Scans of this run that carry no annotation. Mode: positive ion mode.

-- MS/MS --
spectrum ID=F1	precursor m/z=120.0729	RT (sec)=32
#Product m/z,I(rel)
77.0324,16
80.0469,4
91.0469,33
92.0520,8
93.0631,3
95.0393,4
98.0353,4
102.0381,15
103.0460,100
104.0490,15
117.0521,4
118.0564,17
118.0774,25
120.0723,16

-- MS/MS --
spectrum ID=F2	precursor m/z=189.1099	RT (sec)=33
#Product m/z,I(rel)
63.9134,6
84.0742,100
85.0766,8
86.0643,6
86.0901,11
102.0804,7
112.0663,8
113.0533,6
126.0815,9
129.0923,17
130.0762,30
147.0985,7
152.0042,12
170.0193,10

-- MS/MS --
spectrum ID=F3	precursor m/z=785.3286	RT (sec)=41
#Product m/z,I(rel)
126.0546,26
138.0544,11
168.0654,39
169.0687,4
186.0765,4
204.0876,4
210.0756,4
228.0868,20
247.1115,10
318.1184,100
319.1210,16
320.1246,3
521.1960,8
539.2081,5

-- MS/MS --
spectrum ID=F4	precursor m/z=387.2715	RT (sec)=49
#Product m/z,I(rel)
118.0861,97
141.1032,6
148.0605,4
157.1327,6
169.0987,3
183.1493,14
185.1294,4
187.1081,10
205.0826,4
211.1448,67
212.1456,8
253.1653,13
270.1933,100
271.1933,12

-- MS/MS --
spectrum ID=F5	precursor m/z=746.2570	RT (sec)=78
#Product m/z,I(rel)
147.0581,38
149.0730,25
250.0689,45
277.1201,18
278.0612,35
304.0789,24
321.1040,45
404.1405,27
411.1341,16
482.1713,100
483.1747,28
594.2264,17
616.1926,31
617.1913,16

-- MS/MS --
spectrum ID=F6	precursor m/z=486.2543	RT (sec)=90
#Product m/z,I(rel)
84.0788,17
86.0944,23
120.0794,17
129.1021,100
139.0535,18
185.0938,17
209.0924,21
223.0958,23
226.1185,42
243.1344,19
260.2074,19
337.1537,19
373.1723,29
486.2575,29

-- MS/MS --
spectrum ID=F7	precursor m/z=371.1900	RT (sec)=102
#Product m/z,I(rel)
86.0958,15
124.1115,3
129.1012,28
132.1018,25
154.0835,32
157.0958,4
169.1348,7
175.1086,9
180.0604,4
197.0898,100
197.1284,44
198.0937,7
198.1326,10
249.0783,4

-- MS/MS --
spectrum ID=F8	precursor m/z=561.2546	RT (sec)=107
#Product m/z,I(rel)
213.0545,33
231.0651,65
232.0681,8
240.0711,18
249.0754,100
250.0787,15
267.0856,13
309.1097,16
344.1489,29
362.1585,44
387.1537,63
388.1468,23
405.1650,49
406.1666,9

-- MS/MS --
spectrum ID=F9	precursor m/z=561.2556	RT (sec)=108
#Product m/z,I(rel)
213.0545,58
231.0655,88
240.0695,27
249.0762,100
250.0786,8
267.0869,14
309.1086,8
344.1483,34
362.1596,39
363.1607,6
387.1538,64
388.1450,11
405.1642,40
406.1624,10

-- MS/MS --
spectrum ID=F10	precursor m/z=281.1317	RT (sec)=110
#Product m/z,I(rel)
81.9599,17
86.0971,39
98.9860,60
132.1019,40
143.0148,13
167.0479,79
169.0631,19
185.0592,96
187.0741,19
203.0700,100
213.0557,40
221.0804,77
231.0643,79
249.0761,84

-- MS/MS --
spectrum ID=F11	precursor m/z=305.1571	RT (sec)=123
#Product m/z,I(rel)
84.0451,7
98.0072,8
127.0823,8
132.1051,11
136.0756,7
181.0930,9
183.1485,11
184.0817,7
223.1029,8
230.9280,7
259.1788,8
286.0760,8
295.2004,8
305.1576,100

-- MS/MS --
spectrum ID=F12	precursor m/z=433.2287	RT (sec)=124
#Product m/z,I(rel)
86.0961,14
129.1022,5
148.0587,4
155.1173,11
178.0742,5
183.1150,7
184.0956,7
187.1061,5
201.1232,100
202.1256,17
205.1186,12
211.1107,6
229.1189,27
229.1528,13

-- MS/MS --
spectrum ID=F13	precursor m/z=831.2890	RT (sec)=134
#Product m/z,I(rel)
120.0440,14
178.0728,100
179.0753,7
259.0897,8
295.0936,19
297.1071,36
298.1133,7
343.1142,6
388.1364,8
472.1503,8
517.1779,15
636.2123,8
654.2227,20
655.2289,8

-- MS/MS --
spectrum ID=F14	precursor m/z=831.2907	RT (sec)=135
#Product m/z,I(rel)
120.0438,20
178.0723,100
179.0772,9
186.0764,6
295.0920,21
296.0965,6
297.1084,38
298.1105,9
343.1127,7
472.1567,8
517.1722,14
636.2103,5
654.2241,20
655.2227,5

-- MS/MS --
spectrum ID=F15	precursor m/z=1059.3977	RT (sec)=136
#Product m/z,I(rel)
126.0542,10
138.0542,6
168.0663,26
169.0699,5
186.0758,6
204.0850,3
210.0747,13
228.0871,24
318.1185,100
319.1221,11
336.1270,8
521.1951,24
522.2015,7
838.3094,7

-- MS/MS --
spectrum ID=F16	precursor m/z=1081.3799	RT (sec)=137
#Product m/z,I(rel)
168.0641,8
210.0804,5
318.1185,11
340.1013,9
543.1786,23
544.1801,5
561.1866,11
668.2231,5
764.2688,4
770.2635,4
860.2921,21
861.2830,9
1010.3700,4
1081.3810,100

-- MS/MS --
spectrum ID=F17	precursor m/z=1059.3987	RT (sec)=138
#Product m/z,I(rel)
126.0536,13
138.0558,6
150.0551,5
168.0652,30
169.0683,5
204.0887,8
210.0742,16
228.0874,29
318.1185,100
319.1223,15
336.1276,9
521.1958,27
522.1987,11
838.3079,7

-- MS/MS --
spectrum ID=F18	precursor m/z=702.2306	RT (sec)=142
#Product m/z,I(rel)
86.0571,8
120.0410,24
126.0518,12
136.0580,17
168.0634,8
171.0721,8
178.0684,100
179.0701,14
241.0770,7
283.1308,7
295.0863,35
297.1022,46
318.1122,10
525.1653,10

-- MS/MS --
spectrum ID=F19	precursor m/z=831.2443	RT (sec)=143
#Product m/z,I(rel)
120.0374,15
161.0367,5
178.0631,100
179.0647,11
295.0768,11
296.0795,3
297.0928,28
298.0961,7
343.0941,4
472.1310,5
517.1492,12
654.1878,18
655.1912,6
831.2420,4

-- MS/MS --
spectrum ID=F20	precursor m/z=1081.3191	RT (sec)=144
#Product m/z,I(rel)
228.0722,7
318.1003,17
340.0848,5
348.0498,6
521.1686,12
543.1503,23
544.1511,7
561.1581,16
562.1622,6
668.1884,6
764.2250,8
860.2437,13
862.2412,6
1081.3196,100

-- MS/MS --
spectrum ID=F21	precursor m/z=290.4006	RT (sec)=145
#Product m/z,I(rel)
110.0628,41
119.0299,31
120.0372,33
128.0398,29
129.0952,34
137.0404,53
139.9933,43
148.0416,30
149.0501,97
158.0035,37
165.0555,100
178.0615,56
179.0698,52
271.0444,39

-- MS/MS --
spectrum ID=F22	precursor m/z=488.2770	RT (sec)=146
#Product m/z,I(rel)
84.0751,17
86.0905,24
129.0940,59
130.0775,34
147.1035,67
155.0735,11
171.0665,13
201.1113,100
202.1140,16
229.1052,48
230.1084,11
260.1804,48
471.2529,11
488.2782,68

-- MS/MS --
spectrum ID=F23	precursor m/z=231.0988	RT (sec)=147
#Product m/z,I(rel)
105.0628,15
117.0469,19
119.0607,15
130.0565,23
143.0644,91
154.0559,37
156.0691,36
157.0765,40
158.0862,100
159.0896,15
167.0592,38
168.0697,65
169.0733,21
170.0850,14

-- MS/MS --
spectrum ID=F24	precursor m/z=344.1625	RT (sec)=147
#Product m/z,I(rel)
84.0746,88
86.0913,37
102.0499,35
116.0639,66
120.0728,72
127.0783,40
129.0948,100
143.1077,38
155.0713,58
155.1066,40
157.0957,34
184.0964,36
201.1119,88
255.1316,34

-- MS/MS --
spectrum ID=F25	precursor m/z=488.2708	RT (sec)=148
#Product m/z,I(rel)
84.0739,20
86.0894,26
127.0767,41
129.0929,47
130.0765,39
147.1031,67
155.1064,26
159.1024,23
197.1154,18
201.1089,100
215.1284,18
229.1005,54
260.1775,82
488.2711,67

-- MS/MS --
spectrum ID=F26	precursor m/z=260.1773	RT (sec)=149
#Product m/z,I(rel)
86.0895,13
94.0690,9
96.0732,12
103.0453,37
112.1078,8
120.0713,100
121.0733,10
130.0554,67
130.0777,9
131.0553,11
183.0353,9
192.0645,9
201.0489,9
203.0760,9

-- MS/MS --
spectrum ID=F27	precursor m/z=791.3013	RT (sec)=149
#Product m/z,I(rel)
126.0451,100
129.0923,64
138.0450,88
144.0545,52
155.0702,61
168.0531,98
186.0605,52
189.0747,64
286.1160,60
318.0950,92
527.2097,52
632.2554,60
676.2434,71
791.3041,92

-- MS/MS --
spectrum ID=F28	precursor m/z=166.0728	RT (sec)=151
#Product m/z,I(rel)
84.9519,6
91.0453,31
102.0371,16
103.0149,6
103.0453,100
104.0484,21
107.0501,8
115.0429,7
118.0538,6
119.0609,6
120.0707,93
121.0117,9
121.0732,13
152.0291,6

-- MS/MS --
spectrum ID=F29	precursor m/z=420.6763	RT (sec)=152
#Product m/z,I(rel)
84.0365,13
84.0729,39
102.0477,22
120.0708,33
129.0917,100
136.0643,11
139.0755,13
141.0540,13
155.0694,11
172.0563,13
181.0449,14
186.1093,12
216.1152,17
217.0629,16

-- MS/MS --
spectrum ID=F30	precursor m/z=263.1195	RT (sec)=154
#Product m/z,I(rel)
97.9841,7
103.0468,17
104.0437,7
107.0367,7
110.0593,8
116.0603,16
120.0713,100
121.0749,13
158.0820,7
166.0751,8
170.0559,8
170.0835,11
184.0907,7
263.1187,8

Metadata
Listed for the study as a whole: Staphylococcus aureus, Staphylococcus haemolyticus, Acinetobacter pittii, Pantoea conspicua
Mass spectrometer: maXis
Extract: 50% methanol
Method: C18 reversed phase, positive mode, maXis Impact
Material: bacterial isolate extract
Dataset: Metabolome vs Metagenome Project
Tags: Bacteria, ISS
